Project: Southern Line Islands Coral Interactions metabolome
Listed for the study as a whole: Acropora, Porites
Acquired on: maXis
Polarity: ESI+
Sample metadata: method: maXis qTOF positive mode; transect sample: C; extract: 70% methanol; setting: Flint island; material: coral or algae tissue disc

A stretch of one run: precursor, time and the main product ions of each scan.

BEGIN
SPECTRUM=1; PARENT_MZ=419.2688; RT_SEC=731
97.0672 (18)
122.0994 (21)
152.0473 (21)
171.0632 (19)
171.1179 (19)
205.0793 (17)
219.1037 (20)
222.1221 (17)
235.1405 (17)
278.1839 (17)
290.8975 (18)
291.1114 (19)
293.1745 (20)
297.1841 (19)
301.2018 (17)
303.1704 (17)
305.1351 (18)
305.1664 (25)
320.1935 (18)
333.2741 (22)
349.1995 (17)
359.2659 (17)
364.2590 (22)
399.2453 (20)
401.1924 (27)
417.2496 (53)
417.2853 (35)
419.2747 (100)
END

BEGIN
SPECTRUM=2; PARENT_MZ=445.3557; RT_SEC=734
103.9580 (25)
121.1090 (23)
158.9648 (37)
163.0725 (24)
170.9557 (23)
178.0994 (25)
178.9850 (39)
180.1105 (23)
181.0788 (26)
195.1069 (24)
203.0993 (23)
236.9674 (26)
263.1122 (23)
289.2487 (26)
333.1563 (23)
333.2051 (25)
335.2011 (26)
355.2801 (23)
376.1785 (31)
384.2196 (24)
386.2941 (28)
387.2458 (23)
389.3082 (23)
399.2303 (24)
429.3758 (23)
443.2320 (38)
443.3014 (28)
445.3594 (100)
END

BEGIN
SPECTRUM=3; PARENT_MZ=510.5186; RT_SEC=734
137.0922 (7)
158.9650 (13)
174.0088 (7)
194.1046 (7)
226.9467 (7)
237.1115 (7)
237.1513 (7)
252.2820 (7)
254.2834 (20)
255.2821 (13)
265.1079 (8)
267.1535 (7)
279.7218 (10)
282.3148 (7)
284.3024 (7)
295.1550 (8)
309.1616 (7)
368.2186 (7)
373.9775 (7)
443.2655 (7)
464.5117 (31)
465.5159 (32)
492.5177 (10)
493.5194 (8)
507.3186 (18)
508.3210 (25)
508.3613 (8)
508.5757 (100)
END

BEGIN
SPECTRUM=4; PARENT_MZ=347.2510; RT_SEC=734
121.0849 (80)
148.1088 (96)
163.0852 (71)
178.1260 (78)
257.1383 (98)
258.1446 (73)
259.1850 (82)
274.1672 (61)
279.1196 (86)
285.1875 (59)
289.1856 (100)
291.1475 (55)
299.1693 (67)
304.1819 (71)
325.0863 (65)
345.1602 (69)
END

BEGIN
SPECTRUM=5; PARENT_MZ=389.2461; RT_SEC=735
112.0778 (7)
115.0728 (7)
131.9606 (6)
149.0525 (8)
163.1131 (7)
167.1413 (6)
188.9866 (7)
195.0930 (8)
233.1044 (6)
235.0869 (6)
253.1009 (6)
275.1310 (7)
277.1412 (11)
287.1572 (8)
292.1433 (6)
293.1273 (6)
296.3256 (11)
310.1222 (6)
316.1589 (6)
329.1865 (6)
329.2499 (7)
341.1781 (6)
343.1921 (10)
345.2896 (6)
349.1355 (6)
374.2546 (6)
387.2156 (6)
389.2486 (100)
END

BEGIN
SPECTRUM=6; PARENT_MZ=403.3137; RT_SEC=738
114.0961 (66)
122.0932 (67)
123.0407 (59)
132.9833 (55)
137.1282 (61)
143.8417 (57)
164.0818 (57)
169.0833 (61)
175.0777 (64)
191.0678 (100)
192.1064 (55)
196.9812 (54)
205.0828 (55)
205.1198 (57)
207.0857 (63)
210.1560 (57)
230.1136 (55)
271.2605 (58)
287.1493 (58)
331.2092 (78)
332.2150 (59)
333.1952 (57)
337.1671 (54)
343.1884 (57)
344.1578 (54)
360.2560 (59)
401.2018 (58)
401.3005 (76)
END

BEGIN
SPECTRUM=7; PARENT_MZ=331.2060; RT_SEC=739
123.0872 (13)
134.0990 (14)
143.0504 (10)
149.1317 (12)
150.0543 (15)
186.1045 (10)
197.1127 (12)
218.1159 (8)
233.1703 (2)
247.0882 (14)
263.1209 (8)
269.2060 (13)
273.1259 (14)
275.1460 (5)
295.1952 (13)
297.9613 (7)
301.1374 (16)
315.1610 (14)
326.8032 (6)
329.2022 (17)
331.2101 (100)
END

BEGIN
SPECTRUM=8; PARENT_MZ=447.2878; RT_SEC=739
136.1117 (7)
148.1295 (10)
158.9622 (10)
178.9894 (7)
188.9937 (10)
190.9772 (13)
205.0802 (8)
207.1070 (7)
259.0271 (8)
269.0754 (7)
270.1245 (8)
271.1690 (8)
288.9264 (8)
332.1899 (8)
333.2755 (8)
333.3009 (9)
334.1630 (9)
347.2482 (8)
377.2503 (10)
379.2106 (8)
389.1994 (8)
389.2898 (8)
389.3430 (9)
444.3890 (10)
445.2899 (19)
445.3377 (35)
445.3632 (42)
447.2938 (100)
END

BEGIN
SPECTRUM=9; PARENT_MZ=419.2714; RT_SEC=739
111.0026 (9)
122.1021 (10)
123.0408 (26)
149.1268 (10)
165.1264 (10)
199.0259 (9)
217.0736 (21)
237.0982 (10)
267.0908 (9)
275.1691 (10)
281.1441 (12)
281.8855 (10)
284.1222 (10)
299.1685 (10)
307.1458 (10)
309.1373 (9)
311.1984 (12)
329.1859 (10)
349.1815 (10)
361.2664 (10)
401.1742 (10)
402.1595 (9)
417.1945 (15)
417.2355 (12)
417.2452 (17)
417.2624 (21)
417.3020 (43)
419.2775 (100)
END

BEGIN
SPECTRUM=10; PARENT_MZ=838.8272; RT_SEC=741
135.0988 (12)
158.9654 (35)
160.0885 (15)
173.0821 (13)
226.9503 (54)
228.9567 (12)
243.9445 (13)
253.1474 (13)
256.9586 (13)
273.0634 (14)
296.9966 (12)
318.7007 (15)
362.9284 (92)
364.9331 (16)
410.2302 (15)
430.9165 (100)
431.9209 (23)
432.9167 (21)
443.3657 (15)
465.3490 (13)
498.9084 (26)
522.5924 (21)
523.5980 (34)
534.3339 (15)
541.2065 (13)
550.6094 (13)
635.8807 (14)
753.8109 (16)
END

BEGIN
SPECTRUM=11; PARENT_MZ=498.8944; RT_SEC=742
89.0289 (14)
90.9771 (13)
107.0829 (10)
116.0667 (11)
149.0879 (10)
156.9362 (11)
158.9646 (100)
172.1188 (9)
179.0612 (9)
181.0399 (9)
185.0497 (9)
212.1171 (10)
213.1793 (9)
226.9534 (45)
258.2812 (17)
305.1747 (9)
311.1458 (9)
363.2204 (10)
371.1571 (10)
428.3039 (14)
429.3425 (9)
443.2401 (9)
495.5756 (45)
496.3293 (25)
496.5490 (79)
496.8325 (19)
497.2410 (12)
497.3540 (13)
END

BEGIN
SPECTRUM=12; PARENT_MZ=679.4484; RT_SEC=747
109.1059 (72)
123.0435 (82)
150.0678 (71)
151.1425 (78)
153.1434 (62)
158.9624 (63)
197.0777 (72)
226.9504 (96)
305.2037 (87)
321.1335 (81)
346.1710 (88)
380.2473 (68)
403.3549 (65)
420.9021 (62)
439.1274 (63)
451.3018 (62)
461.3400 (65)
496.3158 (68)
582.3846 (71)
607.3882 (76)
615.5736 (66)
621.2953 (62)
641.9233 (68)
661.4745 (63)
663.4506 (100)
676.5287 (65)
677.4125 (65)
677.4245 (62)
END

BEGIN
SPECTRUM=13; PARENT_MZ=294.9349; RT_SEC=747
60.0280 (21)
90.9765 (57)
123.0421 (78)
129.9247 (35)
153.1261 (36)
158.9641 (100)
159.1093 (30)
160.1459 (28)
173.1254 (28)
181.0844 (62)
193.0775 (29)
204.1164 (28)
206.1632 (28)
209.0798 (25)
222.1629 (29)
226.9499 (24)
235.1377 (30)
236.1321 (65)
238.1120 (24)
249.1116 (24)
253.0506 (30)
266.2373 (24)
275.1693 (39)
277.0854 (32)
290.1978 (31)
293.1346 (70)
293.1682 (88)
293.2505 (31)
END

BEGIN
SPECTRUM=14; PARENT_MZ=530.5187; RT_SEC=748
106.9508 (25)
155.0192 (27)
158.9638 (100)
189.0479 (31)
191.0675 (34)
226.9496 (68)
261.1384 (26)
305.1690 (29)
307.2357 (25)
311.1519 (26)
337.2432 (25)
367.1560 (29)
373.3065 (28)
375.2433 (25)
393.1805 (34)
412.2554 (29)
426.3771 (28)
444.3584 (28)
465.2062 (29)
471.3690 (44)
487.4674 (34)
499.2719 (42)
527.4196 (38)
527.4495 (26)
528.3744 (41)
528.4337 (26)
528.5055 (29)
528.5568 (42)
END

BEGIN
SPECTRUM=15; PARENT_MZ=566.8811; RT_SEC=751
93.1253 (4)
113.1385 (4)
158.9633 (22)
177.0895 (4)
193.1550 (4)
226.9512 (100)
227.9476 (6)
228.9584 (8)
269.1458 (5)
279.1472 (7)
282.3159 (16)
283.3181 (6)
295.0261 (4)
321.1911 (4)
362.9127 (4)
430.9336 (4)
464.5092 (4)
478.5282 (5)
501.3934 (4)
510.5547 (5)
520.5791 (6)
563.3789 (11)
563.8227 (4)
564.3262 (5)
564.3751 (5)
564.4313 (5)
564.6396 (8)
565.3484 (10)
END

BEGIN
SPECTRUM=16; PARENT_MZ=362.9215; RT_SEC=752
90.9784 (12)
92.9778 (11)
125.0200 (13)
158.9631 (100)
163.0990 (16)
179.8767 (13)
193.0508 (11)
193.0840 (11)
195.1028 (21)
226.9536 (28)
226.9990 (16)
229.0879 (12)
248.1493 (13)
251.1344 (12)
258.1559 (15)
281.1902 (11)
289.1771 (13)
297.2465 (13)
301.2127 (16)
301.2438 (11)
303.2304 (21)
318.1779 (12)
346.2060 (11)
361.1358 (11)
361.1673 (18)
361.1930 (31)
361.2268 (60)
361.2669 (78)
END

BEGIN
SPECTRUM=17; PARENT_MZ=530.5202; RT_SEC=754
107.9651 (19)
150.1017 (18)
158.9647 (28)
202.1244 (18)
213.1102 (18)
233.1131 (25)
237.1600 (22)
259.1268 (35)
261.0623 (20)
261.1460 (18)
319.1772 (19)
319.2279 (19)
329.1967 (19)
341.1297 (19)
361.2202 (18)
367.1302 (18)
375.3098 (27)
389.2642 (26)
418.3769 (18)
471.3296 (25)
471.3806 (19)
496.3274 (18)
513.3788 (26)
527.4017 (28)
527.4338 (20)
528.4216 (23)
528.5400 (21)
530.5223 (100)
END

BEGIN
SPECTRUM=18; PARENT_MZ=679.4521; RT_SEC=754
107.9651 (19)
137.0593 (20)
158.9614 (28)
167.0252 (18)
195.1010 (22)
221.1546 (20)
226.9478 (44)
321.1609 (24)
321.2322 (19)
332.3025 (19)
334.2501 (22)
347.2074 (18)
365.0015 (18)
417.3597 (18)
474.3782 (18)
475.3194 (18)
551.3163 (28)
591.8688 (22)
607.3868 (50)
608.3907 (19)
609.3257 (18)
641.9412 (18)
649.4365 (18)
663.4520 (42)
664.4545 (21)
677.4023 (28)
677.5649 (26)
679.4532 (100)
END

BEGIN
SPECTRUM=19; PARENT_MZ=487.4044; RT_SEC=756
103.1318 (18)
111.0394 (39)
123.0443 (20)
139.0380 (19)
161.0305 (23)
168.0356 (21)
191.0720 (18)
200.9439 (17)
219.0558 (19)
226.9554 (16)
232.1757 (22)
237.1301 (18)
261.1467 (17)
283.0473 (19)
305.2174 (19)
333.1893 (22)
347.2492 (16)
347.2841 (17)
363.2668 (17)
400.1312 (18)
400.3263 (18)
417.1860 (17)
429.2896 (31)
430.3583 (20)
444.3854 (20)
469.3254 (18)
485.4001 (37)
487.4067 (100)
END

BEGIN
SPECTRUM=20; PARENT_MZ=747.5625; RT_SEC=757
106.9487 (12)
226.9535 (24)
239.1152 (12)
269.1397 (13)
277.1063 (13)
310.1168 (12)
318.2236 (14)
341.0958 (13)
343.1201 (14)
347.2989 (14)
397.1723 (12)
410.2852 (14)
429.2708 (12)
447.2703 (14)
455.3038 (12)
461.3886 (14)
492.5116 (12)
498.8883 (12)
505.2568 (12)
522.5927 (18)
543.3181 (14)
546.4030 (13)
591.2824 (13)
672.5492 (12)
721.1046 (13)
744.6390 (24)
745.5575 (24)
747.5718 (100)
END

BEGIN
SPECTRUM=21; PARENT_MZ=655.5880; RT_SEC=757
119.0464 (28)
123.1154 (32)
170.1352 (33)
182.1016 (35)
209.0748 (26)
219.1363 (28)
226.9484 (44)
243.9468 (54)
286.2589 (35)
291.1184 (30)
293.1221 (26)
313.0962 (33)
361.1017 (27)
382.2072 (29)
385.1703 (26)
393.2275 (30)
470.2291 (27)
489.3232 (27)
492.5425 (26)
497.3868 (26)
515.4274 (31)
529.4471 (28)
585.5684 (29)
587.5337 (33)
652.4473 (33)
653.3954 (47)
653.4642 (28)
653.5788 (100)
END

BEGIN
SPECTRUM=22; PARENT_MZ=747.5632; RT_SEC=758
153.1608 (30)
159.1571 (29)
226.9521 (100)
228.9572 (35)
258.1421 (31)
271.0526 (34)
294.1889 (32)
309.1634 (34)
379.9334 (39)
387.8575 (42)
409.2166 (37)
419.3075 (39)
430.9019 (55)
446.8694 (31)
453.2579 (34)
467.2933 (35)
523.5980 (36)
613.1175 (31)
661.5776 (35)
739.2108 (31)
744.4312 (44)
744.5768 (44)
745.4063 (41)
745.4534 (34)
745.4929 (41)
745.5579 (60)
745.5975 (62)
745.6398 (53)
END

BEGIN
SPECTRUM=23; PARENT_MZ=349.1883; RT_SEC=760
115.0881 (38)
124.0843 (48)
145.0633 (37)
145.0968 (44)
179.0601 (43)
193.0903 (81)
205.1131 (47)
230.1909 (39)
234.2155 (51)
237.1162 (56)
247.1304 (43)
251.0822 (51)
264.1664 (46)
266.1141 (43)
283.1014 (60)
289.1344 (51)
289.1852 (85)
289.2190 (44)
291.1550 (57)
291.2127 (47)
293.1349 (61)
305.2284 (33)
329.1079 (57)
330.1812 (43)
331.1874 (42)
346.1528 (35)
347.1606 (43)
347.2064 (100)
END

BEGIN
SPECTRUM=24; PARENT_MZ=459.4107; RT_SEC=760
149.0578 (32)
151.1158 (38)
181.0819 (35)
189.0883 (32)
193.0863 (34)
208.1486 (35)
213.1082 (41)
221.1142 (71)
251.1421 (32)
277.1718 (38)
279.1270 (36)
313.1975 (31)
316.1633 (31)
323.1414 (35)
345.2335 (39)
347.4167 (34)
353.1084 (32)
371.2391 (31)
375.2420 (33)
375.2844 (32)
389.2974 (34)
403.2745 (32)
404.2151 (32)
412.8806 (31)
426.3085 (39)
444.3484 (35)
457.2797 (54)
457.3283 (100)
END

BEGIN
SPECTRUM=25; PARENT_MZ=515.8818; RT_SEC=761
108.9485 (51)
121.1032 (61)
158.9662 (83)
219.0925 (52)
226.9527 (92)
243.9356 (94)
247.0633 (51)
255.1174 (57)
298.2563 (54)
308.3219 (49)
359.2100 (48)
359.3081 (49)
363.2425 (52)
377.1894 (61)
379.2099 (48)
382.2430 (48)
383.2047 (50)
406.2924 (52)
432.3493 (50)
440.3235 (52)
444.9926 (52)
445.3705 (48)
457.3625 (64)
459.3524 (60)
484.8217 (52)
513.3478 (77)
513.4350 (100)
514.3362 (52)
END

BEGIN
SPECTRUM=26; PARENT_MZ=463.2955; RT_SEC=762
138.0711 (14)
149.0996 (12)
165.1029 (13)
185.1169 (11)
185.7755 (12)
189.0506 (12)
200.1021 (11)
223.0963 (12)
228.8468 (12)
235.1118 (14)
235.1296 (21)
237.1098 (11)
253.1011 (12)
329.1993 (14)
343.3084 (11)
353.1432 (13)
362.1883 (13)
393.2065 (12)
394.3533 (12)
403.1727 (15)
405.3187 (12)
416.3470 (11)
460.3808 (11)
460.4146 (12)
461.2615 (14)
461.3144 (15)
461.3558 (52)
463.2967 (100)
END

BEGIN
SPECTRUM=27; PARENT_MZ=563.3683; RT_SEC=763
158.9645 (26)
209.0778 (7)
226.9523 (100)
226.9788 (9)
237.1435 (8)
240.2708 (9)
240.9686 (7)
254.2869 (11)
256.2558 (8)
277.2124 (9)
282.3151 (9)
284.2962 (13)
285.0782 (8)
287.3106 (7)
295.1875 (10)
391.2804 (7)
392.9751 (8)
393.2265 (8)
446.3282 (7)
472.3206 (8)
502.3960 (12)
516.3254 (8)
521.5687 (8)
559.8234 (7)
560.4046 (11)
561.3397 (16)
561.4122 (14)
561.4784 (8)
END

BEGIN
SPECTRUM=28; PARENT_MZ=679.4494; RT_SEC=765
102.1273 (21)
157.1040 (26)
226.9492 (37)
236.2413 (21)
265.1429 (23)
270.9726 (20)
291.1773 (27)
308.2980 (22)
317.0683 (31)
335.3132 (22)
362.9129 (36)
373.2456 (22)
412.8623 (23)
430.9145 (22)
462.3903 (24)
479.2673 (20)
498.8844 (21)
499.2668 (24)
521.3553 (22)
551.3189 (23)
552.3234 (28)
607.3712 (37)
607.4157 (29)
609.1976 (23)
663.4570 (46)
677.4008 (23)
677.8020 (21)
679.4512 (100)
END

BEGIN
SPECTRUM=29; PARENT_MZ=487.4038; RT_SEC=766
108.0829 (30)
123.0395 (28)
123.1145 (28)
158.9605 (27)
164.1209 (31)
205.0437 (30)
216.9253 (48)
217.0448 (27)
219.0138 (40)
221.1457 (30)
235.1298 (31)
237.0986 (27)
273.1393 (32)
305.1087 (37)
313.2030 (30)
321.1821 (27)
321.2285 (27)
334.8542 (30)
387.2091 (27)
413.1981 (26)
414.2065 (28)
417.3114 (27)
429.1686 (28)
431.2149 (25)
485.2467 (51)
485.3546 (62)
485.3916 (73)
487.4024 (100)
END

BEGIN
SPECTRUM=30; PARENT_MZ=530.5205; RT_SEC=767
106.9493 (4)
158.9604 (8)
165.0845 (7)
191.0310 (4)
192.0695 (4)
205.1245 (4)
211.1053 (5)
223.1700 (4)
252.1241 (4)
257.1357 (4)
261.0796 (4)
261.1407 (4)
273.1768 (4)
285.1412 (5)
302.2141 (4)
335.1866 (5)
347.1830 (4)
389.2647 (4)
405.2843 (4)
417.2681 (4)
457.3349 (6)
461.3508 (4)
471.2902 (4)
473.7130 (4)
512.3760 (4)
528.3948 (6)
528.4468 (9)
530.5258 (100)
END
